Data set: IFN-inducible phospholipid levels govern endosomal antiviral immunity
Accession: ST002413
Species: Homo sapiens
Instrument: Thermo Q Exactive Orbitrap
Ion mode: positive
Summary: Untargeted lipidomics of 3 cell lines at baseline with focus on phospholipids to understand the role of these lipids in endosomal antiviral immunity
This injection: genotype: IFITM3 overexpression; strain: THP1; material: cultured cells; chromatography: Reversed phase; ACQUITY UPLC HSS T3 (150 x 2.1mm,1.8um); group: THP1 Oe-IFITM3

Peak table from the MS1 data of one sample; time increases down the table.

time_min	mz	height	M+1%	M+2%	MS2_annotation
0.83	405.0090	3.3e6	10	3
0.83	608.0883	2.6e6	19	6
0.83	584.0884	1.2e6	19	5
0.83	560.0786	1.1e6	17	5	C15H24N5O14P2+
0.83	204.0865	7.5e5	11	-	C8H14NO5+
0.83	277.1029	7.3e5	10	-	.gamma.-Glutamyl-L-glutamic Acid, C10H16N2O7 [M+H]+
0.83	615.1541	4.3e5	23	-
0.84	422.0355	7.1e5	10	3
0.87	212.0428	2.6e6	4	1
0.87	141.1386	1.2e6	-	-
0.87	489.1141	4.8e5	15	-	Citicoline, C14H26N4O11P2 [M+H]+
0.87	447.0671	4.2e5	18	-
0.89	613.1585	1.7e6	25	-
0.89	508.0026	1.4e6	13	4
0.89	404.0249	6.7e5	8	-
0.89	335.0735	4.1e5	9	-
0.89	444.0312	4.0e5	11	-
0.89	484.9753	3.3e5	17	-
0.89	131.0531	3.2e5	-	-
0.89	345.0865	8.0e7	21	3
0.89	364.0646	1.9e6	12	2
0.89	325.0427	1.8e6	11	2
0.89	324.0587	1.7e6	10	-
0.89	131.7294	6.6e5	-	-
0.89	349.0540	4.9e5	-	-
0.89	427.0948	3.7e5	13	-
0.89	152.0564	3.3e5	-	-
0.91	308.0905	9.4e7	11	4
0.91	148.0602	4.7e7	0	1
0.91	428.0362	4.6e6	11	2
0.91	149.0637	2.8e6	15	-
0.91	179.0483	1.7e6	5	5
0.91	136.0615	1.6e6	6	-
0.91	233.0588	1.0e6	-	-	C8H13N2O4S+
0.91	364.1165	9.8e5	18	4
0.91	247.0574	8.2e5	-	-
0.91	362.1188	7.8e5	15	-
0.91	361.0814	7.3e5	-	-
0.91	307.0830	6.7e5	19	-
0.91	344.1085	5.7e5	29	-
